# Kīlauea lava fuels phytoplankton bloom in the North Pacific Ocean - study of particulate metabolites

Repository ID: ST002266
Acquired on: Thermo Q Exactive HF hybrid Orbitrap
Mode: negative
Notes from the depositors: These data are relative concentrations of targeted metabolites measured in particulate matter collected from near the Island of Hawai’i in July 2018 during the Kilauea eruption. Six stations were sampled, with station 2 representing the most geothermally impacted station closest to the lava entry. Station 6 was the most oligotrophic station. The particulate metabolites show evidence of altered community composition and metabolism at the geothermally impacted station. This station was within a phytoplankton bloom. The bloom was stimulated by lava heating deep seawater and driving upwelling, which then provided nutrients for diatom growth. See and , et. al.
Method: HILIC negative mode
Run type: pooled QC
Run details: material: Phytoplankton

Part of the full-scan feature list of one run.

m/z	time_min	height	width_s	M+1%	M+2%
176.956	17.10	7.5e4	18	-	-
127.896	17.13	1.5e5	39	-	-
139.937	17.13	6.8e4	15	-	-
211.909	17.13	6.3e4	6	-	-
146.024	17.13	6.0e4	6	-	-
61.115	17.15	3.0e5	12	-	-
61.009	17.15	1.2e5	57	-	-
254.857	17.15	8.4e4	11	-	-
60.869	17.18	3.2e5	13	-	-
60.947	17.18	1.4e5	10	-	-
210.908	17.20	3.2e5	132	-	-
61.027	17.20	2.1e5	8	-	-
61.003	17.20	1.2e5	6	-	-
92.959	17.20	8.4e4	24	-	-
238.879	17.20	7.1e4	10	-	-
250.145	17.20	4.7e4	7	-	-
109.040	17.23	2.2e5	8	-	-
61.009	17.23	1.2e5	41	-	-
138.937	17.23	8.1e4	6	-	-
133.984	17.23	6.5e4	14	-	-
212.872	17.23	5.7e4	4	-	-
87.008	17.23	5.5e4	11	-	-
107.035	17.25	2.0e5	7	-	-
111.019	17.25	6.3e4	24	-	-
196.928	17.26	6.0e4	8	-	-
60.957	17.28	1.8e5	32	-	-
223.898	17.28	5.0e4	7	-	-
216.854	17.29	2.5e5	10	-	-
180.912	17.29	7.1e4	12	-	-
60.869	17.31	2.7e5	8	-	-
165.019	17.31	2.3e5	11	-	-
118.926	17.31	1.8e5	14	-	-
135.894	17.31	1.8e5	10	-	-
272.884	17.31	1.5e5	19	-	-
64.000	17.31	8.0e4	10	-	-
132.899	17.31	7.2e4	14	-	-
100.925	17.31	6.5e4	10	-	-
61.027	17.33	1.9e5	14	-	-
60.978	17.33	1.0e5	15	-	-
195.905	17.34	2.5e5	14	-	-
143.915	17.34	1.9e5	29	-	-
316.891	17.34	1.5e5	15	-	-
95.979	17.34	7.8e4	80	-	-
212.132	17.34	6.1e4	5	-	-
88.003	17.36	8.8e4	52	-	-
133.017	17.36	7.0e4	13	-	-
272.925	17.36	6.4e4	5	-	-
60.967	17.37	2.4e5	7	-	-
92.049	17.39	1.1e5	37	-	-
85.028	17.39	7.0e4	12	-	-
60.974	17.41	1.2e5	11	-	-
276.880	17.41	5.8e4	8	-	-
216.909	17.41	5.6e4	9	-	-
61.115	17.42	3.1e5	9	-	-
268.899	17.42	1.6e5	19	-	-
60.947	17.44	1.3e5	9	-	-
312.847	17.44	7.1e4	6	-	-
139.937	17.44	7.0e4	9	-	-
150.959	17.44	6.3e4	10	-	-
194.931	17.47	1.4e5	54	-	-
234.872	17.49	8.7e4	18	-	-
238.870	17.49	5.8e4	9	-	-
107.035	17.50	3.1e5	5	-	-
60.967	17.50	2.2e5	8	-	-
132.056	17.50	1.3e5	5	-	-
60.978	17.50	8.2e4	12	-	-
184.007	17.50	6.3e4	13	-	-
120.056	17.50	6.3e4	16	-	-
83.024	17.52	3.1e5	9	-	-
109.040	17.52	3.0e5	6	-	-
214.081	17.52	2.3e5	29	-	-
140.965	17.52	6.8e4	16	-	-
212.905	17.52	5.2e4	15	-	-
61.027	17.55	1.8e5	15	-	-
176.932	17.55	1.0e5	42	-	-
129.055	17.55	6.3e4	12	-	-
92.959	17.55	5.9e4	9	-	-
256.891	17.57	8.2e4	13	-	-
60.976	17.60	1.1e5	36	-	-
314.882	17.60	8.2e4	16	-	-
61.036	17.62	1.8e5	18	-	-
152.035	17.65	1.0e5	118	-	-
212.834	17.65	7.6e4	13	-	-
283.630	17.65	6.9e4	17	-	-
180.912	17.65	6.7e4	17	-	-
238.870	17.66	9.8e4	29	-	-
89.023	17.66	7.2e4	9	-	-
207.953	17.66	5.7e4	8	-	-
95.979	17.68	8.9e4	13	-	-
250.901	17.71	7.5e4	6	-	-
187.930	17.71	5.3e4	11	-	-
151.039	17.74	6.6e4	13	-	-
107.049	17.76	1.1e5	26	-	-
61.006	17.76	8.6e4	15	-	-
129.055	17.76	8.0e4	21	-	-
61.027	17.78	1.5e5	7	-	-
165.019	17.78	9.2e4	7	-	-
118.926	17.79	7.5e4	20	-	-
60.967	17.81	2.4e5	16	-	-
60.869	17.84	3.3e5	6	-	-
98.966	17.84	1.9e5	8	-	-
95.979	17.84	1.1e5	12	-	-
61.020	17.84	8.9e4	23	-	-
89.023	17.84	6.1e4	10	-	-
233.155	17.85	7.8e4	10	-	-
133.017	17.85	7.0e4	7	-	-
164.935	17.85	6.2e4	8	-	-
132.056	17.87	1.9e5	7	-	-
284.877	17.87	1.3e5	101	-	-
60.974	17.87	1.2e5	81	-	-
61.027	17.89	1.9e5	21	-	-
237.872	17.89	9.0e4	26	-	-
83.024	17.90	3.5e5	4	-	-
60.967	17.92	3.0e5	7	-	-
283.630	17.92	8.2e4	21	-	-
180.912	17.92	6.9e4	10	-	-
207.953	17.92	6.7e4	9	-	-
84.008	17.92	5.8e4	11	-	-
173.104	17.93	3.3e5	22	-	-
214.833	17.93	8.0e4	43	-	-
60.869	17.97	3.5e5	13	-	-
165.019	17.97	7.7e4	9	-	-
136.891	17.97	6.8e4	7	-	-
199.170	17.97	6.6e4	16	-	-
149.962	17.98	9.7e4	39	-	-
212.834	17.98	8.1e4	19	-	-
60.871	18.00	2.2e5	5	-	-
61.011	18.00	1.0e5	12	-	-
216.897	18.00	7.9e4	11	-	-
131.082	18.02	1.4e5	20	-	-
283.880	18.02	8.9e4	9	-	-
61.002	18.03	3.6e5	5	-	-
98.966	18.03	1.8e5	61	-	-
234.872	18.05	7.8e4	9	-	-
151.039	18.08	9.8e4	7	-	-
214.080	18.09	2.4e5	45	-	-
109.941	18.09	7.4e4	6	-	-
61.115	18.11	3.5e5	9	-	-
60.869	18.11	3.5e5	13	-	-
91.029	18.11	3.4e5	5	-	-
172.957	18.11	6.8e4	5	-	-
237.905	18.13	1.2e5	8	-	-
95.979	18.13	9.4e4	9	-	-
87.008	18.13	6.1e4	8	-	-
111.019	18.14	6.4e4	5	-	-
258.883	18.16	9.4e4	12	-	-
61.009	18.22	1.2e5	87	-	-
212.835	18.22	8.5e4	7	-	-
308.892	18.22	8.2e4	15	-	-
238.908	18.24	8.6e4	11	-	-
114.935	18.27	3.6e5	104	-	-
60.967	18.27	2.8e5	8	-	-
88.003	18.29	8.5e4	9	-	-
165.019	18.29	7.4e4	9	-	-
224.927	18.32	7.8e4	11	-	-
176.932	18.32	7.4e4	10	-	-
234.947	18.33	7.8e4	10	-	-
214.934	18.33	7.3e4	19	-	-
223.931	18.33	5.6e4	10	-	-
312.875	18.35	9.0e4	10	-	-
129.055	18.37	8.9e4	10	-	-
151.039	18.37	7.0e4	8	-	-
60.869	18.38	2.8e5	8	-	-
227.748	18.38	1.3e5	18	-	-
238.870	18.38	8.9e4	18	-	-
85.028	18.40	1.0e5	12	-	-
89.023	18.40	8.4e4	10	-	-
108.936	18.41	9.2e4	6	-	-
61.021	18.41	8.4e4	8	-	-
238.908	18.45	1.1e5	9	-	-
199.170	18.45	9.5e4	13	-	-
284.268	18.45	9.5e4	10	-	-
192.934	18.46	5.8e4	10	-	-
250.894	18.49	1.1e5	16	-	-
83.024	18.51	2.9e5	5	-	-
91.029	18.51	1.6e5	4	-	-
192.972	18.51	6.9e4	14	-	-
163.062	18.51	5.4e4	9	-	-
253.903	18.53	7.4e4	10	-	-
151.039	18.54	7.7e4	6	-	-
132.983	18.56	3.6e5	70	-	-
94.963	18.56	1.2e5	85	-	-
237.904	18.56	8.3e4	15	-	-
238.870	18.57	7.9e4	14	-	-
61.002	18.59	2.5e5	10	-	-
60.958	18.59	1.5e5	9	-	-
129.055	18.59	6.5e4	9	-	-
61.027	18.61	1.9e5	43	-	-
234.947	18.61	7.1e4	9	-	-
192.910	18.61	6.7e4	8	-	-
61.009	18.64	1.2e5	17	-	-
133.984	18.64	1.1e5	27	-	-
61.004	18.64	9.2e4	8	-	-
312.876	18.64	8.3e4	9	-	-
75.993	18.65	2.2e5	335	-	-
227.748	18.65	1.4e5	7	-	-
121.051	18.65	1.2e5	15	-	-
284.877	18.65	8.0e4	13	-	-
195.919	18.65	6.7e4	15	-	-
88.003	18.67	8.6e4	30	-	-
65.013	18.69	1.9e5	15	-	-
92.024	18.69	1.5e5	15	-	-
60.979	18.69	1.1e5	26	-	-
163.062	18.69	9.3e4	7	-	-
249.912	18.70	6.4e4	10	-	-
214.933	18.72	8.7e4	12	-	-
165.019	18.72	7.1e4	13	-	-
60.967	18.73	2.6e5	18	-	-
82.029	18.73	8.8e4	10	-	-
227.746	18.75	1.4e5	15	-	-
280.906	18.75	8.5e4	14	-	-
61.027	18.77	1.8e5	20	-	-
60.974	18.78	9.3e4	26	-	-
212.835	18.78	8.8e4	34	-	-
143.107	18.80	2.6e5	165	-	-
250.894	18.80	7.9e4	14	-	-
306.900	18.82	7.1e4	12	-	-
114.935	18.83	3.3e5	5	-	-
91.029	18.83	2.4e5	8	-	-
145.051	18.83	2.3e5	8	-	-
68.013	18.83	1.7e5	15	-	-
136.051	18.83	1.1e5	13	-	-
109.941	18.83	1.1e5	42	-	-
120.056	18.83	9.6e4	11	-	-
89.023	18.83	6.3e4	32	-	-
138.931	18.85	5.4e4	6	-	-
95.979	18.87	7.9e4	13	-	-
187.930	18.87	7.1e4	15	-	-
118.941	18.88	2.1e5	19	-	-
260.861	18.90	8.1e4	7	-	-
60.869	18.91	3.6e5	12	-	-
158.925	18.91	1.9e5	12	-	-
61.036	18.91	1.8e5	16	-	-
60.947	18.91	1.7e5	33	-	-
276.839	18.91	1.0e5	11	-	-
61.009	18.93	1.1e5	30	-	-
78.958	18.93	9.8e4	11	-	-
60.967	18.94	3.5e5	5	-	-
227.742	18.94	9.1e4	11	-	-
214.081	18.96	2.1e5	10	-	-
98.024	18.96	9.4e4	15	-	-
238.908	18.96	8.8e4	15	-	-
283.630	18.98	9.5e4	192	-	-
234.872	18.98	7.6e4	13	-	-
68.013	18.99	1.5e5	6	-	-
61.011	18.99	1.2e5	9	-	-
108.936	18.99	1.1e5	36	-	-
60.979	18.99	1.0e5	15	-	-
264.943	18.99	9.9e4	28	-	-
87.008	18.99	7.9e4	45	-	-
115.075	19.01	3.2e5	158	-	-
226.886	19.01	1.2e5	6	-	-
136.939	19.03	3.3e5	4	-	-
117.928	19.03	2.5e5	13	-	-
143.915	19.03	1.1e5	22	-	-
60.869	19.04	3.6e5	13	-	-
284.877	19.04	8.7e4	6	-	-
186.933	19.04	6.2e4	19	-	-
194.931	19.04	4.7e4	5	-	-
114.935	19.06	3.1e5	4	-	-
88.003	19.06	8.1e4	8	-	-
92.959	19.06	5.6e4	10	-	-
60.958	19.07	1.1e5	12	-	-
262.902	19.07	7.9e4	11	-	-
279.890	19.07	7.7e4	15	-	-
60.974	19.09	1.3e5	14	-	-
250.894	19.09	9.0e4	13	-	-
61.005	19.09	7.8e4	12	-	-
61.009	19.14	1.2e5	42	-	-
132.056	19.15	2.0e5	17	-	-
92.024	19.15	1.7e5	4	-	-
253.903	19.15	1.1e5	14	-	-
98.024	19.15	9.7e4	9	-	-
216.926	19.15	6.3e4	8	-	-
238.870	19.15	6.1e4	13	-	-
303.877	19.17	7.7e4	7	-	-
353.850	19.17	6.5e4	4	-	-
224.927	19.18	7.8e4	23	-	-
60.975	19.18	7.6e4	7	-	-
284.877	19.20	7.2e4	9	-	-
190.975	19.23	1.5e5	58	-	-
208.950	19.23	1.4e5	37	-	-
165.019	19.25	7.7e4	10	-	-
61.027	19.26	2.3e5	18	-	-
250.894	19.26	1.1e5	27	-	-
199.170	19.26	6.7e4	7	-	-
129.055	19.28	9.5e4	11	-	-
143.915	19.28	6.0e4	10	-	-
214.833	19.30	9.4e4	63	-	-
95.979	19.33	8.4e4	31	-	-
214.080	19.34	2.7e5	84	-	-
258.883	19.34	9.8e4	66	-	-
95.024	19.34	9.5e4	8	-	-
92.024	19.34	8.5e4	11	-	-
152.035	19.36	1.1e5	52	-	-
84.008	19.36	7.1e4	11	-	-
132.983	19.37	3.4e5	49	-	-
134.981	19.39	1.2e5	56	-	-
211.282	19.39	7.1e4	6	-	-
206.952	19.41	3.6e5	197	-	-
61.011	19.41	1.1e5	13	-	-
61.009	19.41	1.1e5	6	-	-
91.029	19.42	1.9e5	13	-	-
61.036	19.42	1.6e5	7	-	-
250.925	19.42	8.9e4	35	-	-
130.040	19.42	8.5e4	9	-	-
60.967	19.44	3.0e5	10	-	-
121.051	19.44	1.3e5	9	-	-
312.876	19.44	1.2e5	13	-	-
306.900	19.44	1.1e5	32	-	-
165.019	19.44	7.6e4	18	-	-
93.008	19.44	7.0e4	7	-	-
89.023	19.44	6.7e4	8	-	-
61.003	19.45	3.1e5	6	-	-
227.743	19.45	1.5e5	36	-	-
149.962	19.45	1.1e5	32	-	-
284.878	19.47	7.7e4	7	-	-
238.908	19.49	1.3e5	136	-	-
171.138	19.49	1.1e5	30	-	-
279.890	19.49	1.1e5	40	-	-
107.933	19.49	9.2e4	51	-	-
237.904	19.50	1.0e5	14	-	-
320.864	19.50	7.2e4	10	-	-
88.003	19.50	6.5e4	9	-	-
206.163	19.50	6.2e4	8	-	-
348.857	19.50	5.3e4	7	-	-
253.903	19.52	8.9e4	19	-	-
303.877	19.52	8.5e4	16	-	-
134.894	19.53	1.3e5	16	-	-
214.081	19.55	2.3e5	10	-	-
192.972	19.55	7.2e4	24	-	-
98.024	19.56	9.7e4	10	-	-
87.008	19.56	8.5e4	10	-	-
186.933	19.58	1.1e5	96	-	-
171.067	19.58	1.0e5	7	-	-
227.747	19.58	8.4e4	5	-	-
262.902	19.58	7.5e4	12	-	-
342.853	19.58	7.2e4	9	-	-
190.918	19.61	2.8e5	125	-	-
199.170	19.61	9.8e4	21	-	-
192.934	19.63	6.1e4	10	-	-
283.880	19.64	2.0e5	17	-	-
129.055	19.64	8.3e4	16	-	-
211.282	19.64	6.9e4	7	-	-
61.036	19.66	1.6e5	10	-	-
228.070	19.66	7.6e4	12	-	-
284.268	19.68	8.8e4	47	-	-
143.915	19.68	6.5e4	22	-	-
206.163	19.68	5.6e4	10	-	-
60.974	19.71	1.2e5	40	-	-
61.008	19.71	9.9e4	17	-	-
213.074	19.72	2.7e5	7	-	-
200.912	19.72	6.7e4	14	-	-
268.899	19.72	6.2e4	7	-	-
381.870	19.72	5.7e4	9	-	-
60.957	19.74	2.0e5	24	-	-
249.883	19.74	8.5e4	8	-	-
109.040	19.75	3.6e5	7	-	-
132.056	19.75	3.0e5	5	-	-
91.029	19.75	2.7e5	6	-	-
120.056	19.75	1.8e5	11	-	-
60.947	19.75	1.5e5	10	-	-
290.867	19.75	6.7e4	8	-	-
111.019	19.75	6.7e4	7	-	-
60.980	19.77	1.2e5	12	-	-
264.943	19.77	7.6e4	23	-	-
60.967	19.80	2.2e5	28	-	-
207.953	19.80	1.1e5	126	-	-
195.919	19.80	9.3e4	17	-	-
61.027	19.82	1.7e5	10	-	-
109.941	19.82	1.1e5	47	-	-
130.040	19.82	9.7e4	8	-	-
107.049	19.82	7.7e4	33	-	-
237.904	19.82	7.3e4	6	-	-
334.864	19.83	8.6e4	6	-	-
171.102	19.83	8.5e4	11	-	-
108.936	19.83	7.1e4	7	-	-
318.859	19.85	1.8e5	13	-	-
234.947	19.85	6.5e4	9	-	-
223.931	19.85	5.3e4	9	-	-
61.017	19.87	3.7e5	7	-	-
114.935	19.88	3.5e5	22	-	-
227.746	19.88	1.1e5	8	-	-
288.902	19.88	9.3e4	5	-	-
224.927	19.88	8.6e4	14	-	-
89.023	19.90	8.8e4	33	-	-
234.872	19.90	7.1e4	9	-	-
160.979	19.90	6.5e4	13	-	-
174.941	19.91	1.4e5	32	-	-
138.019	19.91	1.1e5	51	-	-
165.019	19.91	8.1e4	14	-	-
220.916	19.91	7.2e4	8	-	-
132.983	19.93	3.6e5	79	-	-
61.027	19.93	1.8e5	12	-	-
95.979	19.93	7.8e4	13	-	-
222.915	19.95	7.0e4	17	-	-
150.959	19.96	1.4e5	26	-	-
212.835	19.96	9.7e4	33	-	-
88.003	19.96	7.3e4	14	-	-
237.125	19.98	1.5e5	20	-	-
